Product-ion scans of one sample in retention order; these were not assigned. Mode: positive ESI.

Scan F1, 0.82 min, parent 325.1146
(120.082, 13)
(130.066, 4)
(132.081, 17)
(143.057, 4)
(161.069, 6)
(166.086, 14)
(178.087, 14)
(244.097, 4)
(246.114, 10)
(264.124, 26)
(292.119, 35)
(310.129, 100)

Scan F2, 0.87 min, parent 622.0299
(204.974, 2)
(230.137, 3)
(245.936, 2)
(247.934, 2)
(258.134, 2)
(276.146, 11)
(277.151, 6)
(289.944, 3)
(309.957, 3)
(331.957, 3)
(393.984, 3)
(438.196, 4)
(439.196, 3)
(455.990, 3)
(475.993, 4)
(477.988, 2)
(540.007, 10)
(558.016, 3)
(601.249, 6)
(618.271, 3)
(619.275, 5)
(622.032, 100)

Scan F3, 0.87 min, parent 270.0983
(109.027, 12)
(127.041, 33)
(131.072, 12)
(137.046, 100)
(140.034, 14)
(142.022, 18)
(142.044, 16)
(145.055, 11)
(146.060, 12)
(151.087, 12)
(162.092, 11)
(171.001, 11)
(191.020, 14)
(192.067, 21)
(195.018, 23)
(206.060, 13)
(214.968, 18)
(216.070, 38)
(247.016, 15)
(253.107, 15)
(265.024, 26)
(266.023, 12)

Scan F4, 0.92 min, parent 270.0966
(97.025, 12)
(108.053, 15)
(120.042, 13)
(127.037, 20)
(137.046, 100)
(138.024, 12)
(160.071, 20)
(162.058, 18)
(182.086, 14)
(188.991, 15)
(192.056, 15)
(195.018, 15)
(201.007, 15)
(203.073, 14)
(204.064, 14)
(207.017, 12)
(237.086, 18)
(252.085, 39)
(253.050, 15)
(253.078, 13)
(260.073, 14)
(270.094, 15)

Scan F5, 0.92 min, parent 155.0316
(113.960, 9)
(119.082, 7)
(136.082, 9)
(138.053, 11)
(152.045, 22)
(155.032, 100)

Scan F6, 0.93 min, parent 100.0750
(88.023, 12)
(100.076, 100)

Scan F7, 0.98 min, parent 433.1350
(120.080, 15)
(127.038, 62)
(137.046, 82)
(145.044, 11)
(153.063, 16)
(154.058, 12)
(164.083, 11)
(166.091, 12)
(176.073, 14)
(183.064, 20)
(201.992, 10)
(204.071, 10)
(228.119, 14)
(235.057, 18)
(241.074, 31)
(243.084, 14)
(244.085, 10)
(269.057, 10)
(271.081, 100)
(272.091, 22)
(343.000, 11)
(414.122, 12)

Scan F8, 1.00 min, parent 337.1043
(84.045, 11)
(97.027, 11)
(103.038, 13)
(136.015, 11)
(160.079, 29)
(161.009, 12)
(166.092, 11)
(170.078, 12)
(172.047, 11)
(174.100, 13)
(177.033, 11)
(192.070, 11)
(201.013, 12)
(244.940, 10)
(246.165, 23)
(252.084, 11)
(275.044, 11)
(300.102, 15)
(308.012, 20)
(320.032, 14)
(335.177, 18)
(337.103, 100)

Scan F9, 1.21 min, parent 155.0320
(129.021, 13)
(136.044, 10)
(138.028, 13)
(155.030, 100)

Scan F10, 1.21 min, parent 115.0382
(87.043, 8)
(93.008, 11)
(97.064, 6)
(115.038, 100)

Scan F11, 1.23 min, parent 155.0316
(109.958, 9)
(120.011, 12)
(120.030, 12)
(126.995, 10)
(128.026, 13)
(131.976, 9)
(139.072, 7)
(143.029, 7)
(144.023, 13)
(151.039, 22)
(155.033, 100)

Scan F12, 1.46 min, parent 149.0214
(84.960, 15)
(89.063, 4)
(101.017, 6)
(103.040, 6)
(128.021, 14)
(138.989, 9)
(145.048, 5)
(149.022, 100)

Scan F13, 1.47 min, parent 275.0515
(125.071, 9)
(128.123, 10)
(132.084, 9)
(138.059, 12)
(145.053, 12)
(149.020, 100)
(150.005, 11)
(172.096, 10)
(173.029, 14)
(181.040, 9)
(182.994, 15)
(192.065, 11)
(201.005, 9)
(203.048, 11)
(206.067, 10)
(228.066, 12)
(228.989, 13)
(237.026, 11)
(239.093, 10)
(247.036, 11)
(257.215, 9)
(273.173, 15)

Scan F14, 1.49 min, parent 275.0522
(86.095, 12)
(135.037, 14)
(136.934, 9)
(140.985, 10)
(149.024, 100)
(164.988, 19)
(167.033, 10)
(170.953, 10)
(194.018, 11)
(200.108, 9)
(201.002, 9)
(202.010, 9)
(221.034, 12)
(225.028, 9)
(226.077, 12)
(230.135, 9)
(230.159, 12)
(232.132, 13)
(232.939, 9)
(236.072, 9)
(238.073, 11)
(257.247, 9)

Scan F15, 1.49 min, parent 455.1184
(129.056, 8)
(130.997, 7)
(131.052, 8)
(149.020, 8)
(159.079, 7)
(207.019, 6)
(228.003, 7)
(228.047, 8)
(235.067, 7)
(257.033, 8)
(288.112, 10)
(293.062, 34)
(326.117, 7)
(344.015, 7)
(364.046, 15)
(373.065, 7)
(420.144, 8)
(431.077, 8)
(438.193, 8)
(452.736, 7)
(453.105, 11)
(455.122, 100)

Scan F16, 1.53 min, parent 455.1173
(97.032, 9)
(140.073, 6)
(190.034, 7)
(212.106, 8)
(244.973, 9)
(245.045, 7)
(251.078, 6)
(260.111, 9)
(271.073, 9)
(274.080, 7)
(276.083, 7)
(289.986, 6)
(292.110, 7)
(293.065, 26)
(323.102, 7)
(337.092, 6)
(365.118, 7)
(365.982, 8)
(409.064, 10)
(436.160, 7)
(439.237, 8)
(455.117, 100)

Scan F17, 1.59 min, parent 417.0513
(135.094, 9)
(164.985, 30)
(182.036, 9)
(182.995, 45)
(184.003, 8)
(201.007, 46)
(219.018, 13)
(226.016, 8)
(238.053, 8)
(252.140, 8)
(254.111, 19)
(266.993, 9)
(267.113, 8)
(267.135, 8)
(274.009, 8)
(281.020, 13)
(291.022, 19)
(309.032, 100)
(310.034, 8)
(311.047, 12)
(327.043, 54)
(364.043, 8)

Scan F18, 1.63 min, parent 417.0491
(110.059, 16)
(127.043, 16)
(148.112, 41)
(149.124, 20)
(164.987, 39)
(182.998, 43)
(192.037, 15)
(201.007, 75)
(219.015, 44)
(230.840, 15)
(254.103, 28)
(291.015, 41)
(309.026, 100)
(327.039, 55)
(328.047, 21)
(328.105, 20)
(345.145, 20)
(358.827, 17)
(371.128, 19)
(392.196, 17)
(399.185, 15)
(400.245, 19)

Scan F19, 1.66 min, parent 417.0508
(110.063, 12)
(127.037, 18)
(128.045, 15)
(130.081, 15)
(148.109, 21)
(151.008, 14)
(164.987, 78)
(176.112, 14)
(182.998, 100)
(201.009, 70)
(202.010, 26)
(218.996, 12)
(219.021, 51)
(241.073, 13)
(254.108, 13)
(309.028, 87)
(310.035, 15)
(327.035, 30)
(333.060, 12)
(383.166, 13)
(399.184, 36)
(417.046, 14)

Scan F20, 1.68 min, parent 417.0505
(146.091, 9)
(148.115, 12)
(164.989, 33)
(167.175, 12)
(175.118, 8)
(181.858, 8)
(182.997, 77)
(201.011, 33)
(219.021, 42)
(219.085, 8)
(234.096, 8)
(251.146, 9)
(291.017, 19)
(309.030, 100)
(327.042, 45)
(346.135, 8)
(363.158, 16)
(381.169, 17)
(382.166, 10)
(398.222, 13)
(415.207, 9)
(415.364, 8)

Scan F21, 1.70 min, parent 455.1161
(112.993, 6)
(114.127, 4)
(136.061, 8)
(164.987, 4)
(165.068, 4)
(184.094, 5)
(200.063, 4)
(203.061, 6)
(218.979, 5)
(228.047, 5)
(255.084, 4)
(265.064, 4)
(289.215, 8)
(289.982, 6)
(293.068, 42)
(316.955, 5)
(321.033, 6)
(445.168, 6)
(452.172, 5)
(453.165, 8)
(453.226, 5)
(455.117, 100)

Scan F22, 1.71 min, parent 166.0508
(84.960, 27)
(103.056, 8)
(108.043, 53)
(118.950, 6)
(120.981, 23)
(127.036, 17)
(130.159, 4)
(131.008, 11)
(138.055, 100)
(146.996, 6)
(147.010, 7)
(148.966, 6)
(149.026, 9)
(164.024, 4)
(166.051, 84)

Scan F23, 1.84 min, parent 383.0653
(127.039, 8)
(136.063, 9)
(145.046, 10)
(147.096, 7)
(164.986, 39)
(177.107, 8)
(182.993, 33)
(201.007, 30)
(201.075, 7)
(204.997, 7)
(219.015, 36)
(224.990, 7)
(229.088, 7)
(252.077, 23)
(256.903, 7)
(257.034, 100)
(275.045, 28)
(276.075, 13)
(291.022, 19)
(308.886, 8)
(309.030, 32)
(327.034, 11)

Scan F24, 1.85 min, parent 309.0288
(84.042, 31)
(127.040, 23)
(138.091, 23)
(146.086, 29)
(156.092, 36)
(164.063, 25)
(164.982, 38)
(180.132, 25)
(188.077, 32)
(198.969, 100)
(199.972, 51)
(201.005, 82)
(214.120, 30)
(216.977, 60)
(217.978, 32)
(218.983, 26)
(219.013, 41)
(246.119, 25)
(265.156, 25)
(306.995, 46)
(307.088, 26)
(307.266, 27)

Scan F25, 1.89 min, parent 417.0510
(148.116, 15)
(164.986, 47)
(182.997, 58)
(201.007, 59)
(202.020, 7)
(209.081, 6)
(218.995, 7)
(219.019, 53)
(221.021, 6)
(235.065, 13)
(291.016, 19)
(291.967, 6)
(309.028, 100)
(309.142, 6)
(310.030, 14)
(323.928, 6)
(327.038, 60)
(328.036, 6)
(354.041, 7)
(363.146, 9)
(399.173, 7)
(401.118, 6)

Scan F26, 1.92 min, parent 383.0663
(149.118, 11)
(161.072, 8)
(164.984, 21)
(168.983, 8)
(179.165, 11)
(182.995, 34)
(188.062, 20)
(200.985, 11)
(201.009, 46)
(216.972, 10)
(219.020, 39)
(252.070, 27)
(253.075, 15)
(257.035, 100)
(258.068, 14)
(259.998, 9)
(275.044, 26)
(285.010, 11)
(309.028, 42)
(312.037, 8)
(327.040, 9)
(331.217, 9)

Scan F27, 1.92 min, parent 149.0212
(84.960, 21)
(88.953, 2)
(105.032, 3)
(120.076, 3)
(125.036, 4)
(130.034, 3)
(130.084, 4)
(132.100, 3)
(133.066, 3)
(134.973, 3)
(138.015, 5)
(149.022, 100)

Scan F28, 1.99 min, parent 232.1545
(85.027, 5)
(137.064, 14)
(140.070, 7)
(173.082, 11)
(185.028, 15)
(185.995, 12)
(187.019, 11)
(190.153, 5)
(190.978, 7)
(209.985, 10)
(221.032, 20)
(232.157, 100)

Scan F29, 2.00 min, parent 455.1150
(167.030, 3)
(182.956, 2)
(182.997, 3)
(195.031, 4)
(221.160, 2)
(224.998, 3)
(241.006, 3)
(259.006, 2)
(268.891, 2)
(276.155, 3)
(293.063, 14)
(309.041, 3)
(320.035, 3)
(359.261, 2)
(361.877, 4)
(383.076, 4)
(395.053, 3)
(403.684, 3)
(419.063, 3)
(452.460, 3)
(453.107, 4)
(455.114, 100)

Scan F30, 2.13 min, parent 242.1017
(112.029, 6)
(112.043, 7)
(115.036, 17)
(124.038, 7)
(127.073, 6)
(133.068, 10)
(143.033, 10)
(145.049, 10)
(149.053, 6)
(150.084, 9)
(153.054, 16)
(166.990, 9)
(167.035, 7)
(179.105, 4)
(189.057, 13)
(199.090, 8)
(203.074, 10)
(206.078, 11)
(218.987, 11)
(223.063, 10)
(224.085, 8)
(242.103, 100)

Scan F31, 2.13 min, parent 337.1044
(130.086, 8)
(147.059, 7)
(165.069, 6)
(166.979, 6)
(172.072, 9)
(188.072, 6)
(201.010, 16)
(201.106, 9)
(210.076, 7)
(215.049, 6)
(219.021, 15)
(230.875, 7)
(245.037, 11)
(247.053, 6)
(260.993, 7)
(261.055, 9)
(271.092, 8)
(288.975, 7)
(289.050, 9)
(291.129, 13)
(322.988, 7)
(337.101, 100)

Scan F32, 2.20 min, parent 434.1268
(76.023, 14)
(127.040, 100)
(162.026, 13)
(176.096, 10)
(179.052, 23)
(187.051, 15)
(195.017, 11)
(197.046, 11)
(233.061, 12)
(252.935, 10)
(253.084, 10)
(270.061, 11)
(271.078, 35)
(287.068, 9)
(289.098, 17)
(305.075, 24)
(308.058, 9)
(308.095, 32)
(309.096, 12)
(326.073, 11)
(432.169, 17)
(434.122, 54)

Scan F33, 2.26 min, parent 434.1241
(110.062, 10)
(127.040, 100)
(128.048, 8)
(136.060, 9)
(137.064, 9)
(162.021, 38)
(165.056, 11)
(179.050, 42)
(189.074, 8)
(227.030, 9)
(233.059, 12)
(252.130, 8)
(271.082, 45)
(295.189, 8)
(308.087, 34)
(309.095, 16)
(359.088, 7)
(362.054, 7)
(382.202, 8)
(387.130, 10)
(414.136, 8)
(434.123, 90)

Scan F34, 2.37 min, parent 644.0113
(137.048, 15)
(145.052, 12)
(204.031, 11)
(245.147, 16)
(262.121, 9)
(271.075, 8)
(298.003, 8)
(301.014, 12)
(327.023, 14)
(360.092, 11)
(370.076, 12)
(411.078, 11)
(412.989, 10)
(419.005, 15)
(526.990, 12)
(528.505, 15)
(530.560, 22)
(543.062, 10)
(560.625, 14)
(585.009, 12)
(641.118, 14)
(644.015, 100)

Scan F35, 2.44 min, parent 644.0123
(162.091, 12)
(222.069, 9)
(242.027, 11)
(263.068, 12)
(275.034, 8)
(289.057, 8)
(291.004, 10)
(298.113, 8)
(322.061, 8)
(342.028, 8)
(345.105, 10)
(389.123, 8)
(404.002, 8)
(405.135, 7)
(421.867, 9)
(478.993, 11)
(579.467, 12)
(588.599, 9)
(600.113, 13)
(641.182, 10)
(641.227, 8)
(644.015, 100)

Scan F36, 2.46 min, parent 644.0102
(145.052, 7)
(152.055, 8)
(200.087, 9)
(234.993, 7)
(238.048, 11)
(268.995, 8)
(278.105, 6)
(325.132, 7)
(342.059, 7)
(378.044, 6)
(388.108, 7)
(402.010, 8)
(439.371, 8)
(471.566, 9)
(507.146, 9)
(516.010, 13)
(536.471, 7)
(538.099, 8)
(552.036, 6)
(584.671, 6)
(629.212, 7)
(644.016, 100)

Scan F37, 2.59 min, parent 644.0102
(167.030, 14)
(210.987, 10)
(215.969, 7)
(225.260, 7)
(295.084, 9)
(300.006, 7)
(309.984, 11)
(317.022, 7)
(356.048, 8)
(397.079, 8)
(423.053, 9)
(432.928, 8)
(439.125, 11)
(465.569, 14)
(480.158, 7)
(512.141, 10)
(541.086, 8)
(542.139, 13)
(571.001, 9)
(573.054, 8)
(638.149, 8)
(644.012, 100)

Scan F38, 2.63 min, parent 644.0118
(121.003, 8)
(178.080, 9)
(188.073, 6)
(329.059, 8)
(333.081, 8)
(335.043, 6)
(345.023, 7)
(411.504, 8)
(412.994, 17)
(444.521, 8)
(461.116, 10)
(472.159, 7)
(473.129, 9)
(485.051, 7)
(517.059, 9)
(542.122, 9)
(543.157, 9)
(568.643, 9)
(596.616, 7)
(633.083, 7)
(640.984, 8)
(644.008, 100)

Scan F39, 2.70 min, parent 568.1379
(136.038, 13)
(167.030, 10)
(177.034, 100)
(181.063, 12)
(215.056, 8)
(230.990, 8)
(231.045, 29)
(244.054, 13)
(245.060, 13)
(288.060, 10)
(306.076, 26)
(370.123, 10)
(421.036, 8)
(421.088, 24)
(513.054, 8)
(519.065, 9)
(530.210, 9)
(550.125, 86)
(551.133, 31)
(552.113, 11)
(552.137, 10)
(568.146, 8)

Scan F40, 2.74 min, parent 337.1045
(159.117, 10)
(167.035, 9)
(188.066, 8)
(190.014, 9)
(191.990, 8)
(195.041, 10)
(196.990, 8)
(202.038, 15)
(211.102, 8)
(228.068, 8)
(245.046, 10)
(253.079, 8)
(257.057, 8)
(263.059, 8)
(263.126, 15)
(268.038, 8)
(290.134, 12)
(302.143, 9)
(309.135, 9)
(317.076, 26)
(335.181, 21)
(337.104, 100)

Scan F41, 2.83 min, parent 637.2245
(118.064, 4)
(127.041, 18)
(127.079, 3)
(128.040, 3)
(144.083, 4)
(146.060, 14)
(188.073, 92)
(189.073, 7)
(205.098, 100)
(206.101, 12)
(241.098, 3)
(253.068, 6)
(271.085, 17)
(308.068, 3)
(416.109, 3)
(433.139, 13)
(473.129, 3)
(477.047, 3)
(520.112, 4)
(634.117, 3)
(634.270, 3)
(635.174, 5)

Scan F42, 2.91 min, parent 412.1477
(127.041, 4)
(136.062, 100)
(136.182, 4)
(162.018, 4)
(185.083, 3)
(186.088, 5)
(232.087, 11)
(248.097, 4)
(268.089, 4)
(276.104, 3)
(314.064, 4)
(315.095, 4)
(320.048, 4)
(360.116, 4)
(382.689, 3)
(392.158, 4)
(393.153, 4)
(397.098, 5)
(398.376, 4)
(403.123, 3)
(410.198, 4)
(412.147, 73)

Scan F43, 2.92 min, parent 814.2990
(120.079, 7)
(127.040, 8)
(132.076, 5)
(145.052, 5)
(166.088, 16)
(178.082, 9)
(244.096, 20)
(252.074, 7)
(264.123, 15)
(292.120, 35)
(310.129, 100)
(311.132, 29)
(349.144, 8)
(384.113, 11)
(454.168, 8)
(472.139, 6)
(472.183, 40)
(473.178, 8)
(634.248, 11)
(796.290, 21)
(797.301, 8)
(814.298, 65)

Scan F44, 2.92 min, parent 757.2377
(127.039, 48)
(130.052, 5)
(145.048, 10)
(163.064, 5)
(167.031, 5)
(207.066, 7)
(208.060, 16)
(225.079, 5)
(235.048, 6)
(238.070, 6)
(241.067, 5)
(243.084, 9)
(253.073, 22)
(271.082, 100)
(272.089, 10)
(273.092, 9)
(289.088, 8)
(317.079, 5)
(325.112, 8)
(433.137, 26)
(434.141, 12)
(512.128, 8)

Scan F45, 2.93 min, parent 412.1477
(97.026, 3)
(119.034, 10)
(136.062, 100)
(137.067, 5)
(232.081, 3)
(410.171, 5)
(412.148, 98)

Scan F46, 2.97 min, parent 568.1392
(127.038, 10)
(131.045, 10)
(140.016, 11)
(177.034, 74)
(179.039, 8)
(185.038, 9)
(231.045, 23)
(235.026, 9)
(241.077, 14)
(243.043, 22)
(245.063, 9)
(271.025, 11)
(313.145, 7)
(319.129, 8)
(421.087, 22)
(475.099, 10)
(547.213, 11)
(550.128, 100)
(551.127, 35)
(552.112, 12)
(565.169, 11)
(565.294, 7)

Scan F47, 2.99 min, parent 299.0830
(86.092, 6)
(110.071, 3)
(125.896, 4)
(126.061, 8)
(128.114, 5)
(136.062, 100)
(158.029, 5)
(173.067, 3)
(175.040, 3)
(178.078, 3)
(182.078, 4)
(210.093, 3)
(229.054, 3)
(231.117, 4)
(254.032, 4)
(254.055, 4)
(279.107, 3)
(281.077, 4)
(282.136, 10)
(288.115, 4)
(297.146, 25)
(299.079, 17)

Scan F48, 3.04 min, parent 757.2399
(127.039, 100)
(128.039, 6)
(145.050, 10)
(163.058, 4)
(184.068, 4)
(193.051, 5)
(197.083, 4)
(208.060, 12)
(225.076, 9)
(235.062, 4)
(238.067, 4)
(243.084, 7)
(253.070, 14)
(271.081, 93)
(272.083, 6)
(274.102, 4)
(289.095, 6)
(325.111, 10)
(433.136, 27)
(434.133, 4)
(455.113, 4)
(595.185, 8)

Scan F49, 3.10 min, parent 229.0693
(84.042, 4)
(86.095, 5)
(114.056, 4)
(120.981, 4)
(123.055, 5)
(130.038, 4)
(132.053, 6)
(132.080, 6)
(139.040, 6)
(154.049, 6)
(156.066, 4)
(163.073, 5)
(164.072, 4)
(166.087, 4)
(175.017, 5)
(186.083, 6)
(187.035, 5)
(190.061, 5)
(204.039, 5)
(205.988, 4)
(206.159, 6)
(229.070, 100)

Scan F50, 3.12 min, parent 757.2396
(127.038, 10)
(145.050, 6)
(163.062, 7)
(165.056, 6)
(183.064, 5)
(193.050, 4)
(208.063, 4)
(211.060, 3)
(225.077, 7)
(235.059, 8)
(243.088, 8)
(253.071, 17)
(271.082, 100)
(272.085, 11)
(325.115, 14)
(433.128, 5)

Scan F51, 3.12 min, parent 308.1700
(88.040, 7)
(103.034, 14)
(131.070, 9)
(136.064, 15)
(137.049, 9)
(164.107, 10)
(185.039, 9)
(202.093, 9)
(212.127, 9)
(230.139, 43)
(231.145, 8)
(251.106, 8)
(260.166, 10)
(264.119, 21)
(272.152, 70)
(273.157, 20)
(290.157, 100)
(291.165, 8)
(292.115, 11)
(306.131, 13)
(306.181, 20)
(308.172, 40)

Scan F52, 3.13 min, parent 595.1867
(127.039, 23)
(136.062, 3)
(165.055, 6)
(169.050, 4)
(179.069, 3)
(183.065, 7)
(193.050, 3)
(207.064, 8)
(208.066, 5)
(225.078, 10)
(235.060, 8)
(241.074, 4)
(243.087, 7)
(253.070, 11)
(254.074, 4)
(271.082, 100)
(272.086, 14)
(273.087, 3)
(274.090, 4)
(298.099, 3)
(433.135, 8)
(578.168, 4)

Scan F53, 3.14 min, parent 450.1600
(119.033, 4)
(127.038, 14)
(145.048, 6)
(165.053, 12)
(166.054, 4)
(179.049, 4)
(179.067, 4)
(183.062, 4)
(193.045, 9)
(195.062, 4)
(207.062, 11)
(225.078, 12)
(235.061, 12)
(241.075, 7)
(243.088, 11)
(253.071, 12)
(254.049, 4)
(271.081, 100)
(272.083, 10)
(289.093, 5)
(293.065, 4)
(446.915, 4)

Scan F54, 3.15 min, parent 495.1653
(119.036, 3)
(136.062, 99)
(137.063, 6)
(298.097, 100)
(299.101, 13)
(300.092, 4)

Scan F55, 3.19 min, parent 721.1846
(127.040, 53)
(136.062, 14)
(177.033, 16)
(192.066, 42)
(208.061, 18)
(231.044, 17)
(235.019, 32)
(238.074, 13)
(245.056, 14)
(271.078, 34)
(274.090, 13)
(288.064, 12)
(289.086, 24)
(298.101, 23)
(323.071, 16)
(396.078, 16)
(397.122, 37)
(431.111, 20)
(628.136, 17)
(703.171, 26)
(704.181, 14)
(721.176, 100)

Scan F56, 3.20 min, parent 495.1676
(136.062, 74)
(137.066, 4)
(298.098, 100)
(299.100, 12)
(300.094, 4)

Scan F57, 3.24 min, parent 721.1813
(127.039, 32)
(179.049, 21)
(192.066, 25)
(207.063, 13)
(208.062, 17)
(211.018, 13)
(220.068, 15)
(231.045, 27)
(235.026, 36)
(238.070, 30)
(245.063, 17)
(271.081, 21)
(289.084, 57)
(323.073, 46)
(397.114, 50)
(398.106, 19)
(525.116, 13)
(574.125, 18)
(628.138, 27)
(703.163, 24)
(704.162, 18)
(721.185, 100)

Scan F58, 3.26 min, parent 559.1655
(127.039, 100)
(162.024, 10)
(163.057, 5)
(179.047, 13)
(240.121, 5)
(246.112, 5)
(271.081, 48)
(272.088, 6)
(289.092, 6)
(308.096, 7)
(318.133, 6)
(361.085, 6)
(367.111, 5)
(379.099, 8)
(389.099, 5)
(397.112, 38)
(398.123, 6)
(461.087, 6)
(485.130, 5)
(556.221, 5)
(556.313, 6)
(559.163, 5)

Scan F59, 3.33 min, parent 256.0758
(112.050, 100)
(113.057, 10)
(120.052, 6)
(121.039, 6)
(126.054, 9)
(136.062, 5)
(155.036, 5)
(155.085, 7)
(177.103, 6)
(202.050, 6)
(215.052, 8)
(218.056, 7)
(219.089, 8)
(227.083, 5)
(235.033, 5)
(237.092, 10)
(238.070, 7)
(238.109, 8)
(242.054, 5)
(243.056, 5)
(248.845, 8)
(256.073, 11)

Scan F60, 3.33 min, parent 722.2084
(127.038, 76)
(142.031, 12)
(162.024, 11)
(164.071, 11)
(179.048, 15)
(208.062, 39)
(238.074, 30)
(239.075, 12)
(245.059, 24)
(271.079, 34)
(274.093, 28)
(289.050, 11)
(397.122, 30)
(431.119, 11)
(638.173, 12)
(669.191, 11)
(686.193, 13)
(687.208, 11)
(704.190, 18)
(705.212, 12)
(719.306, 13)
(722.209, 100)

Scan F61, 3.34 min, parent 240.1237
(108.042, 30)
(127.038, 8)
(131.003, 6)
(133.104, 8)
(134.010, 6)
(135.092, 8)
(136.060, 10)
(151.069, 9)
(170.977, 7)
(171.065, 12)
(180.059, 9)
(183.099, 5)
(186.062, 7)
(199.075, 5)
(205.099, 7)
(211.125, 6)
(212.043, 9)
(213.128, 6)
(221.127, 7)
(224.095, 7)
(231.052, 7)
(240.122, 100)

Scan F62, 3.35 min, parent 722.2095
(127.039, 24)
(162.022, 7)
(164.073, 8)
(179.047, 14)
(192.064, 8)
(208.060, 14)
(238.070, 28)
(245.059, 11)
(271.084, 12)
(274.090, 18)
(397.111, 35)
(398.121, 11)
(431.118, 6)
(559.169, 10)
(560.178, 9)
(686.198, 8)
(704.190, 16)
(705.206, 9)
(719.208, 7)
(719.284, 6)
(719.317, 11)
(722.207, 100)

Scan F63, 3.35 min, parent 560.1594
(127.040, 100)
(129.063, 5)
(145.061, 7)
(162.025, 14)
(179.050, 37)
(181.051, 5)
(231.046, 6)
(233.059, 8)
(240.125, 25)
(245.060, 5)
(271.083, 17)
(272.087, 6)
(308.091, 8)
(379.104, 9)
(397.114, 41)
(398.127, 12)
(431.107, 16)
(485.131, 9)
(542.168, 7)
(544.187, 7)
(558.171, 9)
(560.154, 48)

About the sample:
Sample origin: Mus musculus
Acquired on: Bruker impact HD (Q-TOF)
Preparation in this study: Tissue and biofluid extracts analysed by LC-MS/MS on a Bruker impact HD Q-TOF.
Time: embryonic day 17.5
Material: maternal liver
Treatment: poly(I:C) (maternal immune stimulation)
Project: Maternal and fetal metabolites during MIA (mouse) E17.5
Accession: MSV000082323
